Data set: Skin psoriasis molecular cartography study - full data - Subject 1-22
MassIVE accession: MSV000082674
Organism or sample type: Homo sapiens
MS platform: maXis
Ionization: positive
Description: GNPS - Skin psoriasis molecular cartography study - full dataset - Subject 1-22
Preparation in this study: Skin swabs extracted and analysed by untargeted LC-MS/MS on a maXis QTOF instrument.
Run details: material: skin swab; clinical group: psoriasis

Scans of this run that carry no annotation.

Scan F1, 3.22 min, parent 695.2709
# m/e	Rel. Int. %
133.085	3
158.087	4
195.119	3
272.086	3
340.108	3
359.132	100
360.134	12
381.109	4
437.241	3
679.412	5

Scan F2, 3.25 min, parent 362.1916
# m/e	Rel. Int. %
111.043	31
149.022	22
163.073	26
206.092	26
220.125	33
243.087	32
299.118	25
300.116	24
359.150	33
362.192	100

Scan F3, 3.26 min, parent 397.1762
# m/e	Rel. Int. %
137.059	21
157.046	10
239.149	13
261.127	14
268.998	10
274.099	15
285.152	11
341.168	12
395.203	22
397.176	100

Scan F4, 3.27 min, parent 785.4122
# m/e	Rel. Int. %
166.046	5
175.097	4
315.051	4
359.097	4
395.205	3
422.900	4
519.425	4
599.287	4
783.462	4
785.415	100

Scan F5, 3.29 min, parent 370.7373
# m/e	Rel. Int. %
86.095	16
89.058	20
133.083	100
158.984	12
177.110	29
193.155	11
221.128	22
225.150	13
307.192	14
324.977	12

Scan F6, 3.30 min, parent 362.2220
# m/e	Rel. Int. %
89.058	49
133.086	100
141.089	21
175.093	24
177.109	69
178.112	22
199.122	15
221.150	14
239.148	22
287.088	15

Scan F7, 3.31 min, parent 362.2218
# m/e	Rel. Int. %
89.058	34
102.071	30
124.084	36
133.086	79
159.102	19
169.095	16
175.098	25
177.110	100
202.118	28
221.131	36

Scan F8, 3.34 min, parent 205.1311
# m/e	Rel. Int. %
145.106	9
163.074	17
166.096	9
205.128	100

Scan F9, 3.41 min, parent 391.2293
# m/e	Rel. Int. %
134.095	16
149.020	10
162.072	13
171.094	19
183.060	14
235.070	10
371.213	10
389.166	10
391.229	100

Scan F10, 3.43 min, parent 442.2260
# m/e	Rel. Int. %
117.090	49
135.103	36
173.047	36
233.073	30
245.104	69
246.111	24
263.115	42
291.109	100
347.266	25
379.199	28

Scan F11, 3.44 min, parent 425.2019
# m/e	Rel. Int. %
117.090	61
135.101	96
245.103	54
263.113	100
264.110	13
291.113	47
321.171	10
323.042	10
379.191	28
425.207	14

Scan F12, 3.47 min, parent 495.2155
# m/e	Rel. Int. %
139.048	25
151.039	20
163.079	11
169.046	14
185.082	10
237.089	14
280.140	8
329.036	9
480.247	9
495.212	100

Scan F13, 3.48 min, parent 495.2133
# m/e	Rel. Int. %
95.059	4
137.057	12
139.050	9
150.080	3
163.079	6
165.087	3
211.071	4
313.095	11
451.201	3
495.212	100

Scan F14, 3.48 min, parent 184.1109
# m/e	Rel. Int. %
96.971	31
97.963	23
98.971	25
115.061	27
156.138	24
160.971	20
161.101	38
163.112	28
179.109	61
184.113	100

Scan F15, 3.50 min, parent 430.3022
# m/e	Rel. Int. %
131.081	11
131.104	33
133.088	18
176.146	10
219.149	9
277.175	10
312.152	7
413.272	49
414.280	15
430.298	100

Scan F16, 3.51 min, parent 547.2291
# m/e	Rel. Int. %
173.088	7
243.052	7
250.153	6
277.101	7
286.113	7
389.149	5
410.038	7
485.086	4
545.246	4
547.235	100

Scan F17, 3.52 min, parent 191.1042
# m/e	Rel. Int. %
137.962	16
167.982	5
168.942	11
191.102	100

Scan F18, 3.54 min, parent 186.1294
# m/e	Rel. Int. %
145.927	10
163.116	100
166.060	19
169.125	12
170.052	4
177.024	11
181.127	26
182.124	12
186.132	32

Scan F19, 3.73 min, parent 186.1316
# m/e	Rel. Int. %
75.025	15
144.991	8
145.103	12
151.114	12
153.950	9
162.961	8
163.114	100
164.120	26
181.123	48
186.132	80

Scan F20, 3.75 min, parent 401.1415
# m/e	Rel. Int. %
133.083	10
157.080	8
175.101	9
229.105	10
246.141	9
264.098	11
295.081	7
313.127	100
367.248	10
401.141	44

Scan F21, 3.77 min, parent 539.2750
# m/e	Rel. Int. %
133.078	21
175.087	17
217.109	100
232.935	17
261.130	22
393.211	16
433.206	47
525.274	17
532.316	19
537.276	17

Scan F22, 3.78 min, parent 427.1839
# m/e	Rel. Int. %
98.058	19
113.070	17
137.058	100
177.109	30
231.101	17
249.122	69
291.131	42
384.175	16
405.033	15
427.188	84

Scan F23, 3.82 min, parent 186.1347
# m/e	Rel. Int. %
84.955	9
93.039	11
99.064	10
107.055	11
128.090	10
145.103	39
163.116	100
164.117	16
181.125	43
182.126	16

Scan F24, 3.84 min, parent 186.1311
# m/e	Rel. Int. %
79.021	13
83.083	11
121.066	10
141.000	10
153.091	10
163.116	96
181.123	54
181.950	17
182.132	26
186.131	100

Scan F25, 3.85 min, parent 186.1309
# m/e	Rel. Int. %
89.039	10
93.038	11
130.047	9
145.103	32
163.110	100
164.112	13
167.074	10
181.126	38
182.135	8
186.131	68

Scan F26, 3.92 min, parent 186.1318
# m/e	Rel. Int. %
121.076	14
127.095	12
135.091	11
145.105	12
163.113	94
164.117	23
180.014	9
181.126	25
182.132	13
186.132	100

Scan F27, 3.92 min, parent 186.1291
# m/e	Rel. Int. %
103.054	5
107.060	4
128.099	5
145.105	11
162.005	6
163.114	100
164.122	6
181.126	25
184.155	4
186.129	99

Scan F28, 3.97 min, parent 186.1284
# m/e	Rel. Int. %
89.044	12
93.037	16
103.053	9
118.035	11
127.093	11
163.115	100
164.123	19
167.145	12
181.125	48
186.131	91

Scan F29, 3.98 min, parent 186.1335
# m/e	Rel. Int. %
117.936	8
145.108	15
146.104	6
163.115	100
164.117	14
165.931	2
180.104	5
181.124	55
182.128	7
186.131	98

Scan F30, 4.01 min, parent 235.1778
# m/e	Rel. Int. %
86.094	18
87.102	2
125.033	2
235.181	100

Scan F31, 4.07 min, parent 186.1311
# m/e	Rel. Int. %
93.034	4
99.061	5
107.084	5
127.092	12
145.105	6
163.114	100
164.116	9
181.127	26
182.125	11
186.129	91

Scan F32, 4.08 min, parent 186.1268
# m/e	Rel. Int. %
103.055	8
127.096	6
145.103	12
146.107	7
151.079	7
159.009	6
163.115	100
164.114	15
181.125	29
186.130	68

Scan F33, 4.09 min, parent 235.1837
# m/e	Rel. Int. %
86.095	13
87.097	2
117.056	2
206.971	1
235.180	100

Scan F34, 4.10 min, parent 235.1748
# m/e	Rel. Int. %
86.097	100
103.072	29
174.140	34
189.021	18
213.923	23
217.107	11

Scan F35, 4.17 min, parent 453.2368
# m/e	Rel. Int. %
117.094	43
118.093	17
135.099	81
157.051	44
172.958	21
201.076	36
245.105	100
291.142	67
292.152	43
293.174	22

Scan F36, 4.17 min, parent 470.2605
# m/e	Rel. Int. %
95.057	16
117.089	56
135.099	17
157.048	72
245.102	27
252.129	16
291.142	100
292.143	32
453.242	19
470.256	34

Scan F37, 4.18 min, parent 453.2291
# m/e	Rel. Int. %
117.090	67
135.101	53
157.052	94
201.074	32
209.081	33
217.095	26
245.102	55
291.140	100
393.234	33
434.212	44

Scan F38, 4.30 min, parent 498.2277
# m/e	Rel. Int. %
89.061	20
133.084	30
174.097	16
175.094	19
177.119	34
437.216	16
457.202	100
458.197	33
459.203	17
475.212	78

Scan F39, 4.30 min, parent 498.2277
# m/e	Rel. Int. %
89.060	33
133.086	33
177.113	19
179.131	10
283.190	15
436.215	8
457.198	100
458.195	14
475.213	44
476.216	8

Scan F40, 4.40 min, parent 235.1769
# m/e	Rel. Int. %
86.095	12
87.099	3
127.097	1
212.013	2
213.928	2
217.111	1
235.180	100

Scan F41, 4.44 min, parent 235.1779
# m/e	Rel. Int. %
86.094	10
177.020	2
177.083	1
199.060	2
235.181	100

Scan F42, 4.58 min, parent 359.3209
# m/e	Rel. Int. %
107.047	14
117.068	11
204.144	8
240.237	71
241.228	9
279.019	8
295.163	8
323.178	7
357.287	8
359.323	100

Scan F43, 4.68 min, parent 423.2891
# m/e	Rel. Int. %
240.232	100
241.234	16
242.241	2
423.292	61

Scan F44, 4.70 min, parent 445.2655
# m/e	Rel. Int. %
94.062	19
161.060	13
183.168	18
206.047	39
240.228	100
241.236	18
283.164	10
319.146	15
385.244	8
409.266	9

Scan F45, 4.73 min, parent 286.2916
# m/e	Rel. Int. %
101.057	3
184.184	2
240.232	100
241.234	30
286.295	13

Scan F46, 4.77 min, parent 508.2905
# m/e	Rel. Int. %
131.045	8
135.101	12
137.063	10
138.067	8
163.075	100
179.071	9
268.989	10
339.160	10
357.177	12
491.269	11

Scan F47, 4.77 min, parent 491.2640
# m/e	Rel. Int. %
89.058	13
135.100	17
137.063	10
163.075	100
164.077	12
165.078	9
213.111	10
221.125	16
231.027	10
246.042	13

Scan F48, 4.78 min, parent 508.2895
# m/e	Rel. Int. %
133.088	14
135.101	11
137.057	7
163.076	100
164.077	8
265.138	5
339.156	10
357.169	15
491.261	7
508.287	6

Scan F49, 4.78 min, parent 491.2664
# m/e	Rel. Int. %
135.103	7
137.061	14
155.096	8
163.075	100
164.081	14
165.092	6
193.157	7
207.105	10
225.151	6
342.412	6

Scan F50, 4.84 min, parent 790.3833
# m/e	Rel. Int. %
105.070	34
121.064	11
267.123	32
281.107	5
387.182	100
388.182	25
404.206	52
405.214	13
406.208	4
409.159	20

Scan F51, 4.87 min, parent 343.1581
# m/e	Rel. Int. %
107.049	100
137.057	92
163.065	32
179.070	46
227.159	24
299.023	23
325.138	89
326.138	22
341.157	56
341.192	23

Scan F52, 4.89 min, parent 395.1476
# m/e	Rel. Int. %
95.074	12
135.114	11
158.108	12
211.149	9
315.227	17
334.161	14
393.033	7
393.125	17
393.317	5
395.143	100

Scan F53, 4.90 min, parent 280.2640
# m/e	Rel. Int. %
112.074	9
121.099	10
219.173	7
235.241	10
250.264	25
262.251	20
264.126	8
265.114	7
278.244	14
280.261	100

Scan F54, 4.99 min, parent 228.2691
# m/e	Rel. Int. %
95.086	7
109.970	12
116.001	3
181.948	9
209.154	8
228.266	100

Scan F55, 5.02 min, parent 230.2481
# m/e	Rel. Int. %
211.170	2
230.246	100

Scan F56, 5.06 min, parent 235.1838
# m/e	Rel. Int. %
86.095	20
210.959	2
233.170	2
235.180	100

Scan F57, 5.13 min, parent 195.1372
# m/e	Rel. Int. %
178.117	12
195.134	100

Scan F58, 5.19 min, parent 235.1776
# m/e	Rel. Int. %
86.096	12
212.998	1
222.075	1
229.010	1
235.180	100

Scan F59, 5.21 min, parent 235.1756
# m/e	Rel. Int. %
86.096	33
87.098	2
206.103	2
210.958	2
217.990	2
235.179	100

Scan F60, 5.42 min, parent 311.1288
# m/e	Rel. Int. %
95.086	14
133.086	23
221.151	8
268.256	18
293.042	23
309.149	20
311.128	100

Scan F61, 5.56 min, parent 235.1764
# m/e	Rel. Int. %
86.095	11
140.994	1
189.126	2
235.180	100

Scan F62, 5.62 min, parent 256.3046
# m/e	Rel. Int. %
83.966	100
213.116	86

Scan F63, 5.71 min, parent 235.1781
# m/e	Rel. Int. %
86.095	17
87.096	3
120.056	2
125.029	1
132.099	1
195.173	2
210.947	1
217.188	2
228.981	1
235.179	100

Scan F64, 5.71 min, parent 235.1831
# m/e	Rel. Int. %
86.097	21
235.180	100

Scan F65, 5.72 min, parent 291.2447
# m/e	Rel. Int. %
87.055	10
98.096	7
123.109	7
175.147	6
183.178	8
231.016	7
231.223	21
244.231	14
248.235	10
291.244	100

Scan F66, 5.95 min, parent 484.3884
# m/e	Rel. Int. %
89.057	32
133.082	37
209.028	29
215.197	18
234.071	27
338.273	19
365.139	29
467.351	100
469.353	21
484.386	93

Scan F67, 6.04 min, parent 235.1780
# m/e	Rel. Int. %
86.095	100
87.097	14
161.058	13
193.948	10
209.957	7
233.165	12

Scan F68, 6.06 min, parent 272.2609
# m/e	Rel. Int. %
155.104	6
231.142	5
236.210	6
254.242	5
255.224	15
270.316	5
272.258	100

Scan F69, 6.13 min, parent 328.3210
# m/e	Rel. Int. %
104.071	20
171.014	20
207.133	12
212.214	12
285.268	9
287.113	9
310.319	15
312.310	11
326.287	13
328.317	100

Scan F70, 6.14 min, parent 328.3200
# m/e	Rel. Int. %
99.084	100
113.060	23
139.067	80
241.142	67
241.268	55
307.209	55
310.324	77
312.331	71
317.182	72

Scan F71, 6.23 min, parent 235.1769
# m/e	Rel. Int. %
86.096	13
133.907	2
194.951	1
194.979	3
221.242	2
235.180	100

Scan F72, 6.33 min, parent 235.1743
# m/e	Rel. Int. %
86.097	100
123.184	14
124.030	14

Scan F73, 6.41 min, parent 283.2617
# m/e	Rel. Int. %
123.115	38
163.138	52
181.160	67
191.183	34
199.163	47
247.241	63
248.242	38
265.254	76
266.253	71
283.260	100

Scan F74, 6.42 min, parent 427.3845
# m/e	Rel. Int. %
178.113	3
231.025	3
324.324	100
325.330	17
326.324	3
339.210	2
427.389	15

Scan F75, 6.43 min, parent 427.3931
# m/e	Rel. Int. %
217.196	3
222.061	2
227.090	3
293.116	2
324.327	100
325.328	20
333.174	3
337.194	3
385.176	5
425.288	2

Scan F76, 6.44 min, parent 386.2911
# m/e	Rel. Int. %
130.047	38
131.050	16
148.059	37
224.137	9
239.227	5
253.174	13
371.229	11
381.817	6
386.295	100

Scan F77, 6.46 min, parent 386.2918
# m/e	Rel. Int. %
102.056	10
130.051	45
148.061	100
150.063	4
240.237	5
312.164	5
324.325	5
347.113	6
369.207	8
386.295	51

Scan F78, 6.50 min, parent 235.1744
# m/e	Rel. Int. %
86.094	100
97.931	29
99.971	23
195.009	32
231.937	22

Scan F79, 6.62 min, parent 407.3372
# m/e	Rel. Int. %
89.055	21
133.089	28
151.094	17
213.227	20
239.154	38
240.159	17
257.247	12
301.266	12
325.270	22
407.340	100

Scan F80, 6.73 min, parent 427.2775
# m/e	Rel. Int. %
107.086	18
151.096	51
207.096	18
215.769	12
285.269	28
324.325	25
347.330	100
348.331	31
395.318	16
425.220	41

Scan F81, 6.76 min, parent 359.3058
# m/e	Rel. Int. %
110.102	30
149.129	45
153.105	18
161.129	24
185.077	29
189.163	26
205.197	24
218.202	22
299.274	100
359.302	85

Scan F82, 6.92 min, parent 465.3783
# m/e	Rel. Int. %
89.058	27
117.096	9
133.084	26
177.113	41
195.124	8
255.235	10
271.260	22
283.178	42
284.174	16
465.374	100

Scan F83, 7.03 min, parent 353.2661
# m/e	Rel. Int. %
131.088	19
135.083	17
145.105	15
147.080	27
237.113	19
273.224	18
331.305	37
332.303	24
349.351	16
353.269	100

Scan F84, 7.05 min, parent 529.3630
# m/e	Rel. Int. %
87.042	7
117.089	8
131.074	6
133.087	15
175.138	6
177.112	21
178.112	6
239.147	8
375.161	8
529.371	100

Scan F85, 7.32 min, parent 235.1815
# m/e	Rel. Int. %
85.398	3
86.095	26
87.535	2
181.089	3
235.183	100

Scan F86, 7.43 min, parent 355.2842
# m/e	Rel. Int. %
95.015	30
109.104	16
131.090	17
155.152	19
297.255	16
313.289	16
331.302	51
332.303	21
349.317	26
355.285	100

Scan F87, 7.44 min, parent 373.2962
# m/e	Rel. Int. %
127.114	11
173.151	10
177.050	7
201.146	100
202.158	17
229.180	72
230.185	25
355.286	34
356.283	23
371.242	12

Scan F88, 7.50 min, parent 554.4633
# m/e	Rel. Int. %
117.092	7
133.086	27
177.112	19
283.175	8
299.293	9
327.203	10
537.435	75
538.442	22
539.440	7
554.468	100

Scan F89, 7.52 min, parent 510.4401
# m/e	Rel. Int. %
89.056	19
133.085	25
177.110	15
239.151	10
283.178	18
299.288	12
493.408	100
494.414	19
495.417	14
510.434	87

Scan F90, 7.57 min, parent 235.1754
# m/e	Rel. Int. %
86.097	100

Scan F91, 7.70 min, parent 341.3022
# m/e	Rel. Int. %
95.080	12
99.042	12
230.135	11
341.301	100

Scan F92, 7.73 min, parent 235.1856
# m/e	Rel. Int. %
86.096	100
127.075	16
186.074	14

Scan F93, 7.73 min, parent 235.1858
# m/e	Rel. Int. %
86.098	100
109.098	9
110.102	4
216.026	14
217.078	7

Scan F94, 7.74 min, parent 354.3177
# m/e	Rel. Int. %
85.062	7
95.011	13
95.087	9
115.058	9
251.273	8
313.290	10
331.304	92
332.296	13
349.312	13
354.318	100

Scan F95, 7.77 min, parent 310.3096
# m/e	Rel. Int. %
109.099	25
135.117	12
175.033	21
249.144	11
250.175	15
270.262	12
293.158	16
293.220	13
310.306	100

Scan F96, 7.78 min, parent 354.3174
# m/e	Rel. Int. %
97.101	8
112.066	9
113.069	7
239.212	7
241.202	8
295.283	7
313.293	35
331.305	89
332.309	36
354.318	100

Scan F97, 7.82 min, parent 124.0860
# m/e	Rel. Int. %
123.090	7
124.036	12
124.086	100
124.249	2

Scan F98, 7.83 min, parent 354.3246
# m/e	Rel. Int. %
97.099	12
113.076	16
131.088	7
135.081	7
139.150	9
313.298	19
331.306	100
332.302	33
349.311	17
350.332	9

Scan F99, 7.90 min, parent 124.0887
# m/e	Rel. Int. %
115.962	3
124.086	100

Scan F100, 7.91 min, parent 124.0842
# m/e	Rel. Int. %
123.090	17
124.037	20
124.086	100
